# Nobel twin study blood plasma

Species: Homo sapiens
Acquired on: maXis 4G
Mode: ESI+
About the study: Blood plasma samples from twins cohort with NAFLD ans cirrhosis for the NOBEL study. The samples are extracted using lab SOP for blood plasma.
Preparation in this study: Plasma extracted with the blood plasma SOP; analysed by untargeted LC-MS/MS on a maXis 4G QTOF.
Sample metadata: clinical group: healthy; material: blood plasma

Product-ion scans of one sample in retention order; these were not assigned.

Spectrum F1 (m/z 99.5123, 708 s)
peak_mz      RA [%]
78.997       8
88.004       63
89.002       9
97.009       100
97.953       7
98.002       31

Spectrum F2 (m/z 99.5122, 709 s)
peak_mz      RA [%]
78.995       9
79.995       9
88.004       59
88.999       22
94.000       9
97.009       100
98.008       31

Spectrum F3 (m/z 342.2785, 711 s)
peak_mz      RA [%]
81.071       10
82.065       9
86.094       5
87.062       5
125.000      14
139.149      5
149.131      4
165.167      4
184.073      100
185.011      4
197.079      5
203.190      7
205.015      3
236.236      16
240.230      5
256.266      3
259.896      5
262.253      52
263.255      13
264.263      5
297.894      5
299.129      4
340.361      16

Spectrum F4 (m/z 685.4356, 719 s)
peak_mz      RA [%]
125.000      9
184.074      89
685.436      100

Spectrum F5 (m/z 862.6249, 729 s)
peak_mz      RA [%]
124.999      8
184.074      73
185.077      10
252.267      9
253.270      5
264.268      100
265.271      20
282.281      15
283.281      5
284.000      3
502.330      3
503.498      4
520.509      42
521.511      19
538.518      6
683.518      4
844.617      19
845.619      16
860.613      3

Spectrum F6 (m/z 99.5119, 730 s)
peak_mz      RA [%]
78.999       12
83.997       12
88.005       50
89.002       21
97.011       100
97.074       5
98.009       12

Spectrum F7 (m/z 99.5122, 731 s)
peak_mz      RA [%]
83.998       7
88.003       28
89.004       6
97.010       100
98.006       36

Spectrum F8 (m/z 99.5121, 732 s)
peak_mz      RA [%]
76.934       8
78.999       24
87.007       9
88.005       69
89.002       43
97.010       100
98.008       22

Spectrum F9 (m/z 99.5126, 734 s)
peak_mz      RA [%]
78.997       18
88.005       49
89.008       9
97.008       100
98.001       7

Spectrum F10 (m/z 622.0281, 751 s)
peak_mz      RA [%]
95.085       3
165.942      3
227.926      8
243.939      3
245.927      5
246.919      4
248.913      6
264.273      3
267.953      5
289.947      4
290.922      4
311.945      5
329.966      4
331.950      5
341.161      7
353.980      4
385.354      3
393.973      5
477.984      8
540.011      10
601.481      3
618.477      13
619.367      5
619.417      10
619.487      37
620.445      4
620.494      10
622.029      100

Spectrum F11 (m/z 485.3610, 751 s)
peak_mz      RA [%]
91.062       5
104.104      5
137.130      6
139.113      5
141.048      7
152.991      5
184.075      5
185.005      6
192.110      4
193.096      5
197.077      4
256.260      6
267.978      6
311.143      4
338.166      4
344.966      4
361.279      6
395.207      4
395.394      7
421.265      5
426.080      6
441.312      5
443.353      6
447.267      5
467.346      10
483.299      7
483.397      4
485.359      100

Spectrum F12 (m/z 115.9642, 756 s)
peak_mz      RA [%]
92.949       16
115.964      100

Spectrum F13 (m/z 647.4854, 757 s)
peak_mz      RA [%]
91.054       2
109.107      3
147.079      3
184.072      5
198.178      2
242.195      4
255.180      2
263.256      3
271.109      3
279.077      3
315.115      3
323.926      3
333.251      4
335.222      10
344.331      3
370.357      4
391.244      4
403.263      3
407.211      3
442.290      3
609.516      3
618.698      2
621.309      3
634.491      3
644.495      2
645.478      3
645.522      4
647.489      100

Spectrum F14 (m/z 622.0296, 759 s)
peak_mz      RA [%]
120.090      4
121.014      4
123.116      3
139.152      4
164.957      5
173.013      3
186.960      5
188.987      4
229.920      5
240.238      4
245.939      5
248.918      5
251.114      3
310.310      4
337.237      5
339.248      12
393.966      9
433.392      3
476.014      5
502.339      4
540.017      7
606.477      4
618.476      8
619.403      8
619.492      27
620.408      6
620.480      12
622.028      100

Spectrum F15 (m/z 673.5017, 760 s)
peak_mz      RA [%]
86.097       5
121.105      4
125.000      15
184.073      100
335.223      4
336.227      6
365.190      4
391.251      8
670.479      5
671.493      4
673.500      95

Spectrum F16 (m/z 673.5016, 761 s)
peak_mz      RA [%]
98.989       3
113.061      3
126.003      2
133.098      3
145.017      3
149.098      2
169.086      4
181.047      3
184.073      67
185.077      8
197.126      3
306.282      3
316.195      3
335.219      13
373.253      2
386.185      3
391.250      5
393.229      3
472.336      3
488.317      2
610.403      3
612.493      3
633.407      4
635.411      4
669.987      3
671.363      2
671.512      3
673.503      100

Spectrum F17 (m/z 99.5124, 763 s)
peak_mz      RA [%]
78.998       12
86.989       6
88.004       64
89.002       15
97.010       100
98.003       22

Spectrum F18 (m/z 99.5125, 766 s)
peak_mz      RA [%]
76.932       6
78.998       8
83.999       10
88.004       90
89.001       5
97.009       100
98.005       16

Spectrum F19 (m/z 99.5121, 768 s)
peak_mz      RA [%]
78.999       38
80.012       6
83.992       6
88.004       52
89.000       9
97.009       100
98.002       26

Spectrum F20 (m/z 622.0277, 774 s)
peak_mz      RA [%]
202.107      5
225.930      5
227.923      7
228.907      5
239.143      4
243.940      4
245.941      4
247.188      5
247.936      5
269.936      6
272.933      5
277.223      5
289.954      7
310.312      4
310.995      5
313.116      4
331.954      7
334.736      4
339.252      7
352.932      5
455.979      5
581.385      4
619.415      11
619.480      12
620.387      6
620.438      5
620.491      6
622.033      100

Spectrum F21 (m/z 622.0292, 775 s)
peak_mz      RA [%]
85.100       5
104.103      4
182.081      4
184.073      6
185.950      6
186.961      4
208.930      4
243.937      4
270.923      3
287.946      4
296.259      3
310.317      3
311.950      5
331.182      4
339.256      9
475.996      5
494.013      4
539.997      14
541.026      4
558.009      4
577.514      4
581.391      8
602.025      4
619.406      10
619.507      8
620.410      5
620.495      12
622.029      100

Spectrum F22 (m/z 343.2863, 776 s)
peak_mz      RA [%]
86.096       7
123.112      3
124.999      10
184.074      100
239.244      6
256.264      7
264.269      74
265.271      12
287.226      3
341.165      4

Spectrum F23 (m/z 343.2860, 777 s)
peak_mz      RA [%]
86.096       5
116.105      3
124.997      12
184.074      100
185.079      9
240.228      3
256.269      6
264.267      52
265.275      11

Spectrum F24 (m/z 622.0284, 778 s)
peak_mz      RA [%]
181.953      4
184.076      8
185.082      4
202.952      4
203.961      4
207.165      4
212.918      6
226.916      6
240.151      3
254.098      3
263.917      4
268.989      6
269.942      6
281.288      4
290.932      4
309.955      7
333.953      4
334.944      4
385.176      4
393.970      6
413.980      8
455.989      6
477.989      6
540.014      12
541.017      6
558.018      11
620.392      5
622.030      100

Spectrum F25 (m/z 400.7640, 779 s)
peak_mz      RA [%]
86.095       15
124.072      4
125.000      11
139.003      4
184.074      100
185.075      8
208.028      5
212.008      4
214.055      4
222.050      4
263.256      6
273.997      4
294.160      11
295.161      14
302.158      8
307.155      4
370.737      7
371.245      13
371.746      19
372.242      5
380.253      23
380.755      4
381.254      4
381.748      4
389.255      52
389.758      13
390.248      12
390.750      7

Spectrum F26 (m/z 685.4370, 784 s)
peak_mz      RA [%]
125.002      5
142.189      3
145.027      4
147.121      3
163.019      3
173.094      3
184.074      86
185.075      3
186.082      3
250.251      3
291.116      4
296.195      3
305.195      3
306.281      4
344.131      3
369.348      4
444.265      3
554.375      3
685.434      100

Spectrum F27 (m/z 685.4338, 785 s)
peak_mz      RA [%]
81.030       3
86.096       9
123.037      4
132.106      6
148.043      4
165.085      4
184.074      97
189.164      4
231.945      3
286.185      5
321.149      4
363.762      4
366.379      3
370.355      11
383.330      4
392.238      3
485.260      3
627.412      4
683.519      5
685.438      100

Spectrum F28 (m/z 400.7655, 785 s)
peak_mz      RA [%]
86.096       12
93.072       6
178.166      6
184.074      100
185.070      8
220.033      5
236.046      9
258.007      5
262.248      8
294.160      9
295.149      19
296.157      7
299.162      6
300.166      7
302.161      7
371.246      15
371.749      19
372.245      12
380.250      42
380.755      13
381.249      17
381.753      10
382.253      6
389.256      71
389.757      30
390.263      11
390.756      18
399.198      12

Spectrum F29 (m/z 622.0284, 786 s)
peak_mz      RA [%]
85.099       4
103.869      5
105.104      4
124.084      6
133.103      7
156.976      4
168.003      4
177.094      4
184.067      6
189.008      4
193.154      4
206.961      4
223.939      4
239.095      5
310.013      4
312.982      5
326.032      4
331.947      5
341.177      7
351.149      4
477.990      8
540.004      12
600.530      5
619.408      6
619.469      11
620.404      6
620.517      8
622.034      100

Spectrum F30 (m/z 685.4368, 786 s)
peak_mz      RA [%]
86.095       5
125.000      13
129.094      6
138.069      6
151.146      5
170.087      5
171.015      6
184.074      100
195.168      5
199.148      5
219.216      5
229.174      5
250.141      6
250.254      5
251.262      6
293.154      5
299.161      6
306.265      5
339.293      5
343.278      5
349.402      5
356.064      6
369.347      11
430.379      6
597.940      5
682.398      6
682.499      6
685.439      47

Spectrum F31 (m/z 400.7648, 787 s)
peak_mz      RA [%]
93.071       7
122.975      7
125.000      10
142.998      7
181.053      7
184.074      100
185.076      9
252.128      11
258.012      6
262.254      8
294.158      18
295.156      8
296.164      7
301.159      9
303.166      7
371.244      28
371.749      7
372.240      9
380.250      48
380.762      12
381.249      16
387.761      6
389.257      54
389.758      13
390.258      15
390.758      15
391.256      9
391.766      8

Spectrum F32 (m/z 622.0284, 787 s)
peak_mz      RA [%]
101.071      4
104.110      4
118.088      5
158.969      4
165.106      4
184.073      7
225.931      4
232.918      4
243.947      6
287.948      7
289.960      5
290.937      5
308.938      4
331.954      5
333.951      4
336.949      4
369.350      5
373.972      5
393.978      11
455.991      8
475.988      5
477.993      5
539.998      10
619.406      4
619.548      5
620.431      7
620.510      6
622.033      100

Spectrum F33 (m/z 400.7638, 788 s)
peak_mz      RA [%]
123.045      4
125.000      17
126.003      4
184.074      100
185.074      5
224.063      5
240.991      4
251.056      4
262.253      11
264.270      4
273.125      4
273.997      6
294.160      9
302.163      11
338.338      4
371.245      27
371.744      11
372.239      9
380.249      31
380.754      14
381.247      11
381.752      6
382.765      5
389.257      33
389.760      29
390.256      18
390.754      6
399.209      5

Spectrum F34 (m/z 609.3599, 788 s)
peak_mz      RA [%]
109.103      3
111.077      3
115.076      5
135.078      3
149.131      3
151.110      3
184.074      3
190.103      3
198.087      3
233.186      3
236.237      5
240.940      3
248.135      3
252.232      3
301.316      3
358.083      3
375.143      3
375.362      3
383.333      11
398.949      3
474.973      3
501.463      8
503.445      3
564.552      3
565.366      4
607.282      3
607.597      3
609.362      100

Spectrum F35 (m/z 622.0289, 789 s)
peak_mz      RA [%]
81.030       4
84.088       4
164.947      4
199.079      4
227.922      4
245.937      5
250.221      5
251.907      4
262.937      5
267.935      7
271.935      5
289.950      5
339.352      5
349.966      7
384.326      4
393.966      5
455.987      4
477.990      7
540.010      6
541.000      10
577.420      5
618.481      5
618.530      5
619.355      5
619.402      12
619.531      5
620.493      6
622.028      100

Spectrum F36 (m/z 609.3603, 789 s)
peak_mz      RA [%]
83.087       2
97.064       3
99.045       4
133.099      2
147.118      3
184.070      3
195.029      3
208.069      2
236.233      2
237.237      3
352.358      4
369.353      4
383.339      3
421.254      2
423.162      3
441.006      3
481.236      5
492.483      4
500.281      3
501.464      3
504.336      3
517.426      2
519.461      4
589.479      5
589.516      3
606.408      4
606.593      3
609.356      100

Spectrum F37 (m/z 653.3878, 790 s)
peak_mz      RA [%]
111.118      3
170.995      3
191.177      3
198.084      3
204.068      3
214.111      3
239.128      3
261.215      3
265.259      3
267.121      4
277.133      4
319.224      5
335.268      4
342.218      3
403.208      3
462.326      3
519.677      3
565.312      3
574.238      4
615.391      3
617.418      3
619.418      3
639.441      3
650.414      3
650.452      3
650.527      3
651.470      3
653.385      100

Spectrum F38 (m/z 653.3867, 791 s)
peak_mz      RA [%]
91.054       3
137.099      3
148.078      3
184.072      4
226.161      2
235.237      3
247.050      2
253.191      2
263.107      3
271.159      6
283.110      2
284.116      2
301.221      3
301.723      3
315.137      3
319.226      3
335.248      2
339.289      5
390.261      3
406.067      2
411.159      3
591.591      2
615.523      3
650.287      3
650.468      3
651.346      5
651.682      2
653.388      100

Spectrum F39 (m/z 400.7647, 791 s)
peak_mz      RA [%]
86.097       5
104.107      5
125.001      10
184.073      100
192.989      5
195.063      5
206.052      5
224.040      4
238.087      7
255.122      6
293.156      9
294.163      14
303.164      5
370.237      5
371.243      10
371.737      5
372.241      6
372.741      10
380.251      18
380.457      5
380.750      15
381.246      6
381.751      10
389.258      32
389.758      42
390.260      16
398.271      4
399.197      10

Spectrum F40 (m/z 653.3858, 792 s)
peak_mz      RA [%]
86.095       3
113.060      3
121.103      3
161.130      2
163.117      3
183.112      3
184.074      3
193.091      3
259.079      3
261.053      2
271.149      5
294.248      3
304.927      3
307.114      3
335.263      4
337.159      3
337.285      3
341.820      3
369.366      3
372.308      3
383.337      4
385.085      3
436.209      3
484.285      3
602.510      3
617.512      3
651.389      3
653.386      100

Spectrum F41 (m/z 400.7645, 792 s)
peak_mz      RA [%]
86.095       12
125.000      7
165.019      5
184.073      100
185.072      7
195.072      6
198.005      5
200.008      5
233.083      5
236.063      5
258.004      6
265.091      5
280.124      5
280.142      5
294.163      13
371.247      23
371.758      5
372.248      6
372.389      5
380.250      15
381.260      5
382.238      9
386.234      5
389.254      33
389.760      16
390.258      7
391.258      5
398.200      5

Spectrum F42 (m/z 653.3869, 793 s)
peak_mz      RA [%]
119.083      4
123.041      4
145.103      4
172.988      3
181.084      3
184.079      3
231.037      3
233.161      4
243.094      3
247.165      3
251.090      3
264.043      3
276.241      3
336.275      4
375.238      4
389.180      4
447.225      3
477.434      3
601.227      3
615.394      3
617.446      3
619.447      3
621.614      3
638.546      3
650.345      3
650.431      4
651.392      4
653.386      100

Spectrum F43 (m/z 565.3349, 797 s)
peak_mz      RA [%]
115.963      5
137.109      4
146.109      4
153.171      5
169.083      3
203.091      4
221.178      5
227.093      4
243.086      5
250.072      4
277.221      3
282.279      14
283.286      6
290.076      4
293.127      5
310.309      23
312.318      5
317.242      4
347.216      3
384.764      5
389.247      5
541.839      4
544.490      3
549.337      3
562.449      5
562.496      15
563.278      4
565.334      100

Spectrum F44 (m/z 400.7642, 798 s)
peak_mz      RA [%]
86.094       21
104.105      11
125.001      11
184.038      13
184.074      100
185.071      9
193.059      10
259.999      11
262.263      9
264.272      9
294.165      15
295.158      11
301.165      10
302.167      14
370.239      13
371.246      48
371.737      10
372.248      21
372.750      19
380.246      38
380.745      11
381.255      44
381.750      10
389.251      26
389.759      31
390.257      16
390.752      15
391.263      9

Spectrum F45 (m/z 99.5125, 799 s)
peak_mz      RA [%]
79.000       10
87.944       11
88.005       77
97.010       100
98.006       10

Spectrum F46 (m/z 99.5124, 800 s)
peak_mz      RA [%]
76.930       11
78.999       27
84.995       18
88.005       58
89.002       12
92.948       6
93.002       11
97.011       100
97.041       4
97.100       10
98.003       11

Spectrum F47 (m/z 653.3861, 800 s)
peak_mz      RA [%]
95.045       2
95.086       2
123.045      3
133.062      2
148.010      2
184.072      2
207.179      2
211.046      2
213.077      2
227.093      3
231.145      3
283.114      2
287.256      2
291.155      2
317.208      17
318.216      5
365.187      2
370.206      3
411.277      2
438.222      2
539.497      2
569.852      3
591.460      3
650.471      11
650.657      2
650.730      2
651.479      7
653.388      100

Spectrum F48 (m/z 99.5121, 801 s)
peak_mz      RA [%]
76.935       10
78.998       9
82.011       6
88.005       11
89.003       10
97.009       100
97.955       5
98.007       35

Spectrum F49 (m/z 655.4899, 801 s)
peak_mz      RA [%]
133.100      3
209.068      2
253.156      3
295.159      3
309.191      3
313.272      2
317.208      5
318.213      3
339.294      2
369.354      5
482.272      3
550.483      2
652.407      3
652.470      3
653.387      75
655.491      100

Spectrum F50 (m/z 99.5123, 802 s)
peak_mz      RA [%]
78.999       27
79.996       10
83.997       16
88.005       45
97.010       100
98.008       39

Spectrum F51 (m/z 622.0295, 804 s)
peak_mz      RA [%]
104.105      2
124.003      2
129.060      2
185.951      2
225.928      2
227.930      3
248.920      2
253.112      2
269.937      2
274.929      3
289.946      3
290.932      3
291.937      3
292.920      3
311.949      4
315.280      2
337.176      2
351.954      2
393.974      2
421.011      2
455.986      2
475.997      5
477.998      4
478.975      2
539.999      10
620.434      2
620.520      2
622.029      100
